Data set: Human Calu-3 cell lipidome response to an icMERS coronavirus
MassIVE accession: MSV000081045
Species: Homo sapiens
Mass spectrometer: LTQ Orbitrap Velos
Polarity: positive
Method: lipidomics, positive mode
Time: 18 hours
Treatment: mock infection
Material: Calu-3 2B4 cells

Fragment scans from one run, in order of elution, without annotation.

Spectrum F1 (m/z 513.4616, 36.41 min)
508.132 5; 505.035 9; 496.518 18; 495.419 26; 485.554 4; 470.280 5; 458.396 100; 457.312 11; 456.320 7; 455.302 6; 454.556 13; 453.300 17; 429.026 6; 428.327 5; 410.445 4; 403.416 4; 402.254 41; 387.404 5; 381.206 6; 377.954 5; 347.059 5; 252.112 4

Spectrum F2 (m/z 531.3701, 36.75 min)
514.508 50; 513.546 100; 503.442 9; 501.067 8; 497.853 9; 496.429 11; 493.781 11; 488.477 14; 487.564 16; 486.421 8; 475.481 9; 473.479 35; 472.511 9; 471.379 28; 468.218 11; 459.256 12; 448.423 9; 424.435 9; 417.457 11; 309.211 7; 267.135 9; 209.154 8

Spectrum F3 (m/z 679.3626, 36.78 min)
662.441 77; 661.530 100; 647.650 8; 642.521 9; 637.594 14; 635.247 18; 626.845 8; 621.227 27; 620.045 19; 619.327 12; 605.567 17; 594.098 16; 587.440 11; 583.526 9; 555.358 9; 511.548 8; 468.503 8; 465.310 8; 415.311 10; 382.430 8; 276.999 7; 183.956 13

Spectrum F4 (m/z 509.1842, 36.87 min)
453.152 100; 397.103 4; 297.125 2; 279.095 8; 241.043 1; 223.009 12

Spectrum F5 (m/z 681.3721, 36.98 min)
673.073 2; 664.873 3; 663.917 4; 662.799 2; 645.612 2; 636.618 1; 623.440 3; 622.448 21; 621.408 100; 620.309 4; 596.341 2; 559.529 1; 557.731 3; 548.822 1; 441.936 1; 415.453 1; 384.367 1; 370.852 2; 263.718 1; 195.098 1; 184.922 2; 184.000 6

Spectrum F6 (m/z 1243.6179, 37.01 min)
1225.899 2; 1225.010 4; 1221.399 3; 1211.133 1; 1167.967 2; 1010.792 4; 906.122 2; 890.548 2; 859.328 1; 643.383 2; 624.051 1; 623.416 60; 622.306 100; 621.324 78; 567.327 3; 566.349 1; 565.632 4; 511.335 2; 510.273 1; 509.291 2; 434.506 4; 280.007 2

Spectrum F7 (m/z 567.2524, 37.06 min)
549.489 2; 511.217 100; 510.224 28; 509.323 2; 455.126 5; 454.136 3; 337.151 9; 336.153 8; 335.138 3; 281.038 1; 280.071 2; 279.040 2; 273.166 4; 272.161 4; 271.151 3; 243.113 2; 242.170 2; 241.169 1; 216.049 2; 215.090 1

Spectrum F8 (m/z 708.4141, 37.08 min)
692.531 7; 691.662 16; 690.681 30; 689.738 9; 672.033 5; 666.277 5; 663.622 8; 650.623 5; 649.631 5; 648.778 4; 644.729 5; 623.478 8; 622.406 10; 621.447 100; 610.456 4; 590.764 4; 567.625 8; 561.914 4; 498.194 4; 420.316 6; 184.983 4; 184.066 65

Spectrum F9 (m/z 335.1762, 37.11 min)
317.332 9; 295.184 3; 283.192 1; 281.122 7; 279.115 100; 278.289 1; 277.134 12; 271.184 27; 269.256 3; 255.247 2; 253.236 3; 249.092 2; 243.164 44; 233.197 1; 223.129 21; 215.132 5; 213.109 6; 205.043 4; 197.163 1; 193.018 2; 159.048 1; 123.087 1

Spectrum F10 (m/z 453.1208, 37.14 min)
435.474 2; 397.108 100; 381.397 2; 297.150 1; 279.125 8; 241.064 3; 223.041 28

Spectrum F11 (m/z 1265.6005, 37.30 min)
645.387 59; 644.402 100; 643.409 62

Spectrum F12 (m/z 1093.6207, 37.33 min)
1009.256 1; 621.331 38; 565.845 1; 474.244 1; 473.298 100; 417.246 31; 361.163 45; 305.114 6; 248.987 6

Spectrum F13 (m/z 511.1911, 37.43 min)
493.567 3; 492.457 1; 456.250 3; 455.179 100; 454.186 45; 453.213 6; 399.105 4; 398.108 2; 281.187 4; 280.103 5; 279.100 4; 241.148 2; 225.026 4; 224.004 7; 222.993 6

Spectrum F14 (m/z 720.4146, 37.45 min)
720.421 24; 703.560 4; 702.558 6; 685.611 1; 678.369 2; 664.278 1; 660.046 4; 646.505 1; 637.205 1; 622.437 1; 621.327 100; 605.655 2; 579.501 3; 488.082 2; 464.490 1; 364.317 7; 357.212 3; 335.329 1; 184.035 17

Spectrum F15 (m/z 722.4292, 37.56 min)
713.207 9; 705.495 55; 704.451 27; 679.023 11; 677.853 14; 667.111 10; 664.491 8; 663.678 10; 641.356 14; 637.169 11; 623.425 41; 622.799 8; 621.427 16; 598.412 12; 582.430 16; 496.341 100; 478.457 10; 468.366 16; 450.375 9; 422.284 12; 385.104 7; 184.028 39

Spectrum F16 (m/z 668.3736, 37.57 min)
623.316 100; 622.312 12; 567.253 7; 566.248 3; 511.191 32; 510.188 20; 509.187 3; 455.129 7; 454.125 6; 435.158 7; 434.156 6; 433.154 3; 337.183 3; 336.181 4; 281.118 3; 280.118 6; 279.114 6; 273.211 2; 272.209 4; 271.206 3; 224.055 4; 223.051 4

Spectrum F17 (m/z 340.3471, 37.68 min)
340.350 43; 323.322 100; 322.355 5; 305.296 45; 304.364 3; 303.297 4; 284.268 3; 270.281 3; 269.248 2; 256.251 3; 255.256 2; 242.252 3; 241.227 2; 228.175 2; 227.194 2; 214.167 2; 213.191 2; 200.099 1; 199.119 2; 186.171 1; 185.184 2; 164.073 1

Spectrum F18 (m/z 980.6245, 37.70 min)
963.786 20; 961.807 6; 937.989 10; 934.441 15; 922.293 13; 921.494 15; 895.502 36; 866.838 12; 860.804 12; 840.794 25; 823.643 15; 786.313 10; 784.662 13; 782.689 7; 643.513 100; 617.658 7; 586.268 6; 580.285 7; 577.573 72; 534.450 7; 404.029 14; 375.290 8

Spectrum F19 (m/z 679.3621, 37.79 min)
662.640 53; 661.555 100; 643.870 16; 625.857 72; 623.517 23; 619.588 46; 595.100 36; 594.398 43; 555.813 24; 547.573 15; 505.385 17; 502.868 14; 495.566 17; 487.667 15; 452.887 51; 412.379 23; 389.481 18; 373.422 19; 361.399 16; 344.263 15; 219.263 21; 184.046 19

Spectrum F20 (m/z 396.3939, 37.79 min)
378.372 18; 368.390 5; 354.372 6; 348.759 5; 320.180 4; 305.754 5; 284.330 16; 241.063 32; 223.052 100; 219.262 4; 205.041 7; 164.922 5; 159.080 14; 130.086 6; 128.954 17

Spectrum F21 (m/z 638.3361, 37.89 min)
597.961 4; 582.245 100; 581.238 14; 526.183 34; 525.179 12; 517.998 3; 517.958 3; 487.364 3; 449.968 3; 394.090 8; 393.080 6; 382.332 4; 333.856 4; 233.750 3; 226.023 4; 204.090 3; 201.965 3; 109.935 3

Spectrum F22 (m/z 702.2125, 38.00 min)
685.620 10; 684.786 13; 683.931 4; 667.146 64; 666.064 10; 657.986 5; 646.497 4; 644.891 5; 643.901 4; 519.262 8; 503.599 5; 484.456 8; 445.181 100; 429.218 32; 371.170 27; 364.291 10; 355.122 14; 315.178 10; 297.107 18; 281.137 6; 225.077 5; 223.034 19

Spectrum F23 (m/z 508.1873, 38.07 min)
491.481 4; 490.444 6; 459.140 100; 458.295 4; 453.168 6; 354.237 1; 311.116 4; 237.006 29

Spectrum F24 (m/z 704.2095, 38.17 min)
695.319 34; 687.372 9; 686.671 30; 685.835 43; 675.618 13; 673.392 20; 669.362 33; 668.581 31; 646.492 34; 645.432 9; 643.738 25; 619.245 9; 447.156 40; 445.223 21; 431.217 15; 373.174 15; 372.221 10; 371.190 11; 367.276 22; 355.107 16; 340.119 13; 184.051 100

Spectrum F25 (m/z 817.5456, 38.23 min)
788.750 2; 761.798 2; 659.963 2; 576.272 2; 507.247 2; 505.232 33; 481.228 6; 459.252 2; 457.233 3; 446.969 2; 433.232 14; 431.216 2; 407.256 14; 385.271 8; 381.254 2; 313.273 14; 283.022 2; 219.174 100; 184.073 9; 168.795 2; 163.112 26; 120.966 7

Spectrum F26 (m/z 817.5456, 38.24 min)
800.463 2; 799.555 5; 689.080 2; 688.361 22; 687.427 4; 633.117 1; 632.262 100; 630.880 2; 576.245 60; 505.326 28; 481.347 4; 479.293 2; 457.319 2; 433.299 7; 407.359 2; 313.320 1; 219.137 9

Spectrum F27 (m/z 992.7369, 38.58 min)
975.963 62; 975.285 50; 932.559 38; 921.676 44; 903.877 44; 853.660 30; 659.461 52; 645.584 100; 641.604 44; 631.581 83; 627.576 74; 623.511 43; 535.498 32; 521.383 29; 519.563 47; 505.427 45; 355.231 36; 351.309 45; 295.194 67; 291.236 36; 277.125 46; 273.168 39

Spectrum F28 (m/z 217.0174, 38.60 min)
200.212 5; 199.070 100; 185.167 2; 183.140 3; 175.183 23; 173.018 49; 161.179 7; 158.122 5; 157.062 51; 155.107 82; 147.102 5; 135.125 1; 133.086 7; 129.991 8; 129.060 17; 110.990 2; 97.037 2; 91.046 1; 87.109 2; 72.033 3

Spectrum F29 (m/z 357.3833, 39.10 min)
348.811 6; 341.278 4; 340.220 9; 339.282 42; 313.230 4; 312.309 100; 310.365 4; 302.180 4; 301.301 7; 299.821 4; 298.072 4; 296.243 7; 295.199 3; 293.277 5; 273.232 6; 272.069 8; 269.189 6; 264.292 4; 247.197 5; 233.181 5; 223.236 4; 189.140 7

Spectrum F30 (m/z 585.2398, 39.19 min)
576.033 1; 568.293 100; 567.670 21; 566.290 5; 525.419 1; 340.051 18; 211.160 26; 137.049 1
